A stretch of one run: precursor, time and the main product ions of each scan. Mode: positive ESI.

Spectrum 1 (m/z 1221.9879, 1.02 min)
strong (>30%): 1221.995
medium (5-30%): 999.244

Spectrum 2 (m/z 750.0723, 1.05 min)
strong (>30%): 129.052
medium (5-30%): 130.057 156.141 306.965 347.156 467.971 488.480 508.987 512.987 529.200 539.891 563.066 566.910 620.866 644.015 657.986 692.876 705.960

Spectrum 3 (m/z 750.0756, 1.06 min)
strong (>30%): 129.054
medium (5-30%): 130.055 131.064 288.884 476.818 505.078 529.878 644.011 706.014
weak (<5%): 328.023 429.008 444.009 480.030 500.502 573.008 622.054 645.045 666.035

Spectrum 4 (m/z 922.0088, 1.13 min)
strong (>30%): 922.015
medium (5-30%): 187.002 187.073 238.853 240.953 298.123 369.888 424.811 432.856 456.944 490.953 565.896 623.049 640.614 644.001 697.811 698.885 744.881

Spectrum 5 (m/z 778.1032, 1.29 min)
strong (>30%): 157.087
medium (5-30%): 233.260 292.946 415.920 456.883 462.827 464.836 479.833 488.020 532.873 553.229 619.860 627.000 655.924 667.744 677.989 706.525 707.816

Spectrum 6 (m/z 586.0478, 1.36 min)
strong (>30%): 475.988 558.011
medium (5-30%): 175.035 228.150 251.116 270.976 287.953 373.959 405.901 419.114 435.990 444.907 480.993 490.953 496.008 556.464 557.964 558.988

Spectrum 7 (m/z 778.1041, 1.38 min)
strong (>30%): 157.083
medium (5-30%): 155.068 159.090 263.079 266.813 310.941 380.999 394.948 449.830 450.939 456.990 520.940 556.627 600.799 609.764 622.031 684.078 698.004

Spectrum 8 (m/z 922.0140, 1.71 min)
strong (>30%): 364.392 452.155 490.845 637.737 639.871 679.971 765.818 797.184 877.832

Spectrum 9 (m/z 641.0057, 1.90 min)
strong (>30%): 98.916 267.874 331.966 337.109 362.858 404.021 429.131 524.842 555.109 602.015 622.019
medium (5-30%): 350.870 381.888 512.984 530.825 582.005

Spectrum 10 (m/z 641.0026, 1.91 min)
strong (>30%): 203.078 239.083 332.216 341.936 347.906 370.013 391.139 400.815 406.932 415.181 446.817 520.254 602.015 603.031
medium (5-30%): 395.061 605.035

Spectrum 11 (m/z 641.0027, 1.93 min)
strong (>30%): 229.095 319.995 324.895 346.803 355.019 359.250 392.949 400.905 416.961 481.860 488.884 502.775 513.917 545.047 562.014 582.024 585.223 602.058

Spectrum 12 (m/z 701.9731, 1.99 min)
strong (>30%): 602.019 644.020
medium (5-30%): 295.070 366.994 388.961 392.823 412.792 476.900 478.832 494.993 528.863 578.752 600.845 612.741 622.016 626.406 645.001 685.994

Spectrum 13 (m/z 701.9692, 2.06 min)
strong (>30%): 644.008
medium (5-30%): 320.889 346.023 359.065 365.881 372.990 386.929 419.855 444.750 459.219 470.004 473.951 477.980 487.857 516.944 517.863 602.026 622.032

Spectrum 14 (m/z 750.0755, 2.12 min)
strong (>30%): 129.052
medium (5-30%): 110.097 130.059 359.923 518.008 537.901 540.005 604.031 644.017 690.984 705.975 706.986
weak (<5%): 130.860 254.984 504.854 515.011 622.015 723.974

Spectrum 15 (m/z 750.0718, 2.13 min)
strong (>30%): 129.052 705.974
medium (5-30%): 194.932 367.027 411.087 539.900 540.014 553.981 602.020 622.010 622.048 643.954 644.015 665.156 685.950 706.997 711.936 713.958

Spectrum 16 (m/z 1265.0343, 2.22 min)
strong (>30%): 644.011
medium (5-30%): 129.053 245.116 377.917 609.648 645.011 646.016 858.719 892.212 892.588 903.760 924.706 975.810
weak (<5%): 202.894 810.584 958.729

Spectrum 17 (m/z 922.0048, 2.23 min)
strong (>30%): 922.017
medium (5-30%): 281.095 285.021 302.985 382.814 434.876 459.803 508.883 562.898 568.935 574.914 611.929 644.025 661.943 665.891 726.827 906.997
weak (<5%): 499.979

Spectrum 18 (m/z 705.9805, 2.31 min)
strong (>30%): 602.028 644.008 705.980
medium (5-30%): 234.109 341.927 383.053 402.811 446.902 450.925 487.053 516.408 518.005 535.996 571.219 588.036 643.966 645.030 689.949

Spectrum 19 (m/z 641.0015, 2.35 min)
strong (>30%): 602.026 603.024
medium (5-30%): 222.087 223.060 236.916 321.927 324.924 336.228 382.893 383.026 384.846 430.300 490.860 556.806 558.039 578.219 602.169 631.751

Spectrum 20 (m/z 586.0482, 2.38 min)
strong (>30%): 558.017
medium (5-30%): 125.991 156.986 178.996 223.173 289.950 303.981 306.922 319.000 347.889 351.006 404.996 405.851 416.991 435.935 455.982 476.001 511.278

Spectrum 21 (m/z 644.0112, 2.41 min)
strong (>30%): 602.023 644.005
medium (5-30%): 192.965 242.924 257.013 303.991 316.022 434.988 471.178 485.149 491.988 492.123 506.897 509.151 518.005 538.010 563.007 601.962

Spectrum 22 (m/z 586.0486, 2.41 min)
strong (>30%): 558.017
medium (5-30%): 164.997 190.972 204.971 274.876 276.965 284.944 295.053 331.952 367.021 371.993 396.954 410.982 411.977 432.948 457.000 475.996 586.041

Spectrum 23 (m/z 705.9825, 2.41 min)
strong (>30%): 602.017 644.007
medium (5-30%): 250.814 341.240 369.920 384.979 386.835 391.903 402.004 455.979 486.874 522.935 541.020 582.002 603.043 622.034 643.020 705.979

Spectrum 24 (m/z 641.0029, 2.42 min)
strong (>30%): 157.079 177.045 287.954 311.946 325.107 329.990 332.811 389.008 416.921 442.892 466.949 496.925 497.994 504.903 562.999 582.051 602.035 603.029

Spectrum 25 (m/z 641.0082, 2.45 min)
strong (>30%): 602.024
medium (5-30%): 254.932 300.977 301.145 352.910 386.895 393.010 414.967 415.097 428.976 437.866 476.857 482.690 540.021 561.997 582.012 596.103 639.294

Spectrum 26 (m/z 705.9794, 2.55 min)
strong (>30%): 602.031 644.008
medium (5-30%): 246.081 312.854 366.917 369.864 378.058 416.032 418.824 517.990 559.943 611.910 622.040 623.079 658.985 660.277 679.982 686.978

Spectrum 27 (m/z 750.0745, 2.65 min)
strong (>30%): 129.052
medium (5-30%): 289.078 427.228 449.971 479.109 536.550 569.082 585.183 605.927 644.009 685.967 705.997 712.174 713.962
weak (<5%): 141.814 576.928 695.983 718.327

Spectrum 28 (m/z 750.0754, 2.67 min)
strong (>30%): 129.052
medium (5-30%): 129.094 141.084 213.901 238.928 444.733 498.792 505.885 516.828 573.003 595.209 603.026 622.019 626.160 636.027 644.006 657.991 705.979

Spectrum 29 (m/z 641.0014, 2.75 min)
strong (>30%): 602.021 640.999
medium (5-30%): 135.009 149.953 226.026 267.103 312.836 315.842 330.205 330.998 332.052 339.995 356.150 413.095 435.990 557.877 565.052 637.413

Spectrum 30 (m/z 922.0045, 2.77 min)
strong (>30%): 922.003
medium (5-30%): 150.937 236.959 301.073 302.168 304.227 323.212 382.915 412.820 549.159 551.242 595.108 630.034 644.008 676.614 677.977 801.704 875.851

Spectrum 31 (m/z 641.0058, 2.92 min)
strong (>30%): 330.060 593.511 602.022 603.033 641.000
medium (5-30%): 245.069 257.091 293.138 299.150 362.973 455.293 517.960 528.956 534.787 540.019 601.919 615.093 631.016

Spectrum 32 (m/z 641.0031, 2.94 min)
strong (>30%): 245.079 258.923 357.150 397.000 416.958 478.811 479.998 492.413 543.538 558.609 602.026 640.998
medium (5-30%): 217.087 388.979 415.050 483.083 637.960 638.394

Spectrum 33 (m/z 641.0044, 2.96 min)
strong (>30%): 320.910 368.927 602.027
medium (5-30%): 177.112 297.176 303.044 314.124 330.984 360.943 395.049 406.881 433.068 441.037 540.027 561.979 591.359 603.025 637.961

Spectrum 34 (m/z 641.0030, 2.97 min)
strong (>30%): 155.087 194.857 212.847 270.147 324.253 367.994 371.230 375.067 397.167 446.841 471.272 475.980 504.032 509.057 512.206 558.015 602.022 641.009

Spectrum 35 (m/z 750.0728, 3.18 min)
strong (>30%): 129.051
medium (5-30%): 132.102 135.865 153.062 168.938 315.176 341.162 412.203 501.189 502.448 504.230 580.005 622.052 644.069 702.761 705.972 706.003 707.979

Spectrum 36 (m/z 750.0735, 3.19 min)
strong (>30%): 129.054
medium (5-30%): 127.074 139.085 162.049 169.073 210.956 329.190 353.930 469.181 477.241 485.113 491.083 498.988 510.889 544.220 602.013 662.341 698.002

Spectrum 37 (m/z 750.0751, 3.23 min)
strong (>30%): 129.051
medium (5-30%): 129.102 130.059 131.053 135.116 201.124 213.079 263.072 299.181 397.990 451.011 467.005 519.002 602.018 644.018 668.815 705.985 748.340

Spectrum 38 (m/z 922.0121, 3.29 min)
strong (>30%): 922.016
medium (5-30%): 235.069 249.072 282.905 296.062 340.169 370.139 433.247 438.202 443.161 554.148 558.945 606.151 657.061 678.003 679.007 698.345 790.984

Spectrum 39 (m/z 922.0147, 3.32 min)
strong (>30%): 922.010
medium (5-30%): 237.085 257.170 271.035 274.162 279.930 365.028 454.910 532.173 543.123 543.954 557.035 644.005 790.034 791.578 820.248 844.149 860.142

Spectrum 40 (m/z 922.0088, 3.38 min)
strong (>30%): 922.008
medium (5-30%): 226.038 302.139 398.159 417.957 423.184 441.171 550.199 598.300 667.916 669.183 677.057 749.700 753.058 789.745 815.141 825.031 863.952

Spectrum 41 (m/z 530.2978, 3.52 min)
strong (>30%): 229.154
medium (5-30%): 125.060 127.084 145.012 155.087 157.101 184.154 197.084 201.119 217.128 241.142 274.181 274.911 284.142 367.910 382.180 409.220 411.037

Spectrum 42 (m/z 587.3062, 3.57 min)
strong (>30%): 558.013
medium (5-30%): 112.084 127.076 143.076 162.923 239.084 304.863 317.160 349.203 349.988 353.221 395.143 418.951 426.097 483.207 496.977 549.053 562.983

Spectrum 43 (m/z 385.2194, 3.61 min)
strong (>30%): 385.220
medium (5-30%): 114.094 119.000 129.104 130.093 145.097 173.089 177.109 202.120 244.068 244.916 272.153 309.262 313.008 317.025 334.921 383.198 383.218

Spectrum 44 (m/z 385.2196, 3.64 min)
strong (>30%): 385.222
medium (5-30%): 109.029 140.084 151.074 163.019 186.052 207.019 207.098 225.164 231.102 234.157 273.125 319.156 331.220 365.941 383.189 383.220
weak (<5%): 193.114

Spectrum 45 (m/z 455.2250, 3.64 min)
strong (>30%): 455.226
medium (5-30%): 133.086 157.009 212.065 223.148 225.074 231.141 255.009 255.171 308.202 335.155 361.058 362.167 397.813 409.222 431.102 453.206 453.237

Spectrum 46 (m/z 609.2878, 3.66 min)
strong (>30%): 609.284
medium (5-30%): 95.051 145.045 168.859 173.856 212.048 212.150 219.021 246.116 342.235 387.021 406.185 439.107 441.681 508.991 553.272 563.279 573.259

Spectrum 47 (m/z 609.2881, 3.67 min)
strong (>30%): 564.289 609.283
medium (5-30%): 157.136 164.917 187.130 189.054 199.006 246.241 296.151 401.042 417.127 417.188 421.219 466.690 481.097 514.985 526.294 607.227

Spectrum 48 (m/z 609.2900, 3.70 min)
strong (>30%): 609.281
medium (5-30%): 144.072 185.076 199.180 227.056 235.126 240.912 307.122 309.006 348.984 357.148 369.028 381.042 419.198 427.003 508.983 563.284 582.327

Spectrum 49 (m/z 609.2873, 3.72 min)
strong (>30%): 609.287
medium (5-30%): 120.076 128.940 131.003 166.917 184.071 210.939 238.842 249.126 313.088 328.218 357.034 419.218 421.206 478.140 520.247 565.284 607.262

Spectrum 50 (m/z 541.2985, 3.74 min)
strong (>30%): 541.299
medium (5-30%): 129.092 175.080 182.106 183.031 189.086 203.026 245.011 283.263 291.122 295.007 311.304 383.237 445.018 521.300
weak (<5%): 220.932 277.025 350.898

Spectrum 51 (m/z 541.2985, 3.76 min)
strong (>30%): 541.293
medium (5-30%): 143.078 237.145 429.034
weak (<5%): 136.076 164.085 183.146 199.065 214.999 260.160 267.117 342.107 355.155 361.144 409.114 418.141 453.231 538.786

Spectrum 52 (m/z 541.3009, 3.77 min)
strong (>30%): 541.295
medium (5-30%): 151.072 214.914 246.240 462.169
weak (<5%): 221.026 240.067 245.014 250.113 286.138 315.017 323.134 377.012 399.239 474.203 482.040 539.011 539.257

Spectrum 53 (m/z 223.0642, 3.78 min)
strong (>30%): 118.946 123.116 143.043 146.024 150.024 154.028 167.065 187.025 191.001 191.995 193.054 196.976 202.055 207.034 207.057 208.035 209.013 211.008

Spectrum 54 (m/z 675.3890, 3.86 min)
strong (>30%): 111.082
medium (5-30%): 111.103 111.145 115.076 115.947 125.063 126.067 143.067 161.004 250.116 253.144 259.155 267.133 276.030 395.195 405.251 506.308 592.212

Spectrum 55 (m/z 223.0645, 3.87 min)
strong (>30%): 116.966 191.000 207.031
medium (5-30%): 112.995 121.030 149.024 150.980 151.006 165.132 168.987 169.036 171.000 191.998 198.964 208.048 208.987 209.017 211.010

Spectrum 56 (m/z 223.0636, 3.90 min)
strong (>30%): 191.003 207.035 209.019
medium (5-30%): 107.001 137.061 145.049 149.020 151.023 153.029 164.123 178.986 179.042 191.117 191.993 192.998 193.980 208.032 211.016

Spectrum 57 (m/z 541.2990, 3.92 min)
strong (>30%): 541.293
medium (5-30%): 165.050 175.090 179.112 197.089 212.979 226.926 246.249 249.115 253.158 337.035 356.174 369.030 459.201 459.973 505.139 509.902 539.293

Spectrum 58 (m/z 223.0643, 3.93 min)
strong (>30%): 191.000 207.033 209.012
medium (5-30%): 105.072 116.968 119.993 121.029 149.030 151.035 169.035 171.012 191.997 193.087 194.998 208.029 208.054 210.021 211.996

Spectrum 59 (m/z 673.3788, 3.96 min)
strong (>30%): 111.080 115.080 143.071
medium (5-30%): 107.087 146.073 195.106 208.072 231.157 239.144 249.152 294.099 296.045 407.107 415.153 518.949 620.965 670.386 671.391

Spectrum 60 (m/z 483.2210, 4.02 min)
strong (>30%): 483.222
medium (5-30%): 111.078 188.123 228.229 245.000 254.029 262.140 267.992 295.160 437.217 481.259
weak (<5%): 133.085 135.082 317.171 375.010 428.415 438.236 439.212

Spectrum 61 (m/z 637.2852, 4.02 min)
strong (>30%): 637.286
medium (5-30%): 165.028 193.115 290.129 329.060 335.087 340.196 383.097 391.020 468.266 583.282 591.293 592.285
weak (<5%): 269.140 375.038 517.993 547.284 602.003

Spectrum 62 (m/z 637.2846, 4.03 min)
strong (>30%): 637.286
medium (5-30%): 195.112 471.036 477.233 497.033 591.299
weak (<5%): 119.088 120.079 173.045 203.098 260.089 287.010 303.116 331.026 389.194 479.240 602.027 635.271

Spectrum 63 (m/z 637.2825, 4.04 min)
strong (>30%): 637.287
medium (5-30%): 112.085 299.150 304.129 406.168 591.280
weak (<5%): 111.083 184.971 196.117 217.060 219.075 254.149 257.114 380.135 383.128 393.221 452.154 592.291

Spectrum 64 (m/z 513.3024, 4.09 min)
strong (>30%): 513.304
medium (5-30%): 105.067 135.080 173.100 199.151 203.055 239.126 265.145 287.013 317.093 331.017 342.985 347.125 365.020 381.030 413.025 455.018 511.275

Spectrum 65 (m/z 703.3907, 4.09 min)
strong (>30%): 111.077
medium (5-30%): 97.068 120.100 125.060 133.087 143.072 145.086 145.112 202.063 241.130 253.145 287.155 448.212 471.253 495.340 558.315 638.973 644.014

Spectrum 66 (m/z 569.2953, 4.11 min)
strong (>30%): 569.294
medium (5-30%): 123.084 159.035 221.017 231.101 239.130 242.049 251.142 267.072 298.063 307.052 312.020 327.146 338.974 347.141 441.049 523.289 567.279

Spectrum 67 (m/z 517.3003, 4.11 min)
strong (>30%): 115.076
medium (5-30%): 111.081 123.046 125.059 137.102 170.092 174.954 229.143 230.181 235.138 253.147 266.168 289.116 296.114 301.136 360.253 431.020 440.236

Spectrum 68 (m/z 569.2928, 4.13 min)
strong (>30%): 569.295
medium (5-30%): 523.281
weak (<5%): 102.053 104.109 111.084 133.083 135.099 271.037 277.133 308.139 370.072 381.231 447.028 453.201 489.230 542.220 542.291 567.315

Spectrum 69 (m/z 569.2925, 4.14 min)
strong (>30%): 569.296
medium (5-30%): 523.280
weak (<5%): 111.081 121.997 141.050 145.087 160.929 165.037 211.060 225.154 292.107 351.020 381.225 383.142 420.984 453.199 524.294 566.630

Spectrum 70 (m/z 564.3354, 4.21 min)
strong (>30%): 111.079 115.076 125.062 231.158 529.306
medium (5-30%): 98.059 125.097 135.103 143.070 143.113 145.090 159.116 232.069 241.145 259.155 299.144 545.002 561.027

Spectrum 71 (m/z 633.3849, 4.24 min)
strong (>30%): 115.075 135.102 231.161
medium (5-30%): 97.065 99.083 111.080 117.092 125.062 143.070 241.148 245.176 257.142 341.237 355.211 483.294 501.311 502.321 617.384

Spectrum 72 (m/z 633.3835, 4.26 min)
strong (>30%): 111.082 115.071 125.058 231.158 239.127
medium (5-30%): 135.098 213.146 232.160 241.141 243.156 253.139 259.150 271.153 355.211 356.215 470.278 483.284 501.308

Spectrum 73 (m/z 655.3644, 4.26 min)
strong (>30%): 655.365
weak (<5%): 125.058 144.077 182.013 214.040 223.009 227.108 231.161 263.109 337.155 384.150 425.220 467.000 469.101 481.269 530.999 626.233 653.356

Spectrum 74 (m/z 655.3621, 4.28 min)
strong (>30%): 655.366
medium (5-30%): 109.066 125.062 127.073 326.087 383.112 475.079
weak (<5%): 107.010 147.112 235.137 266.164 291.013 340.256 342.676 391.206 433.173 456.019 464.678

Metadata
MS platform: maXis
Sample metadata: run type: blank; method: C18 reversed phase, ESI positive, maXis Q-TOF
Data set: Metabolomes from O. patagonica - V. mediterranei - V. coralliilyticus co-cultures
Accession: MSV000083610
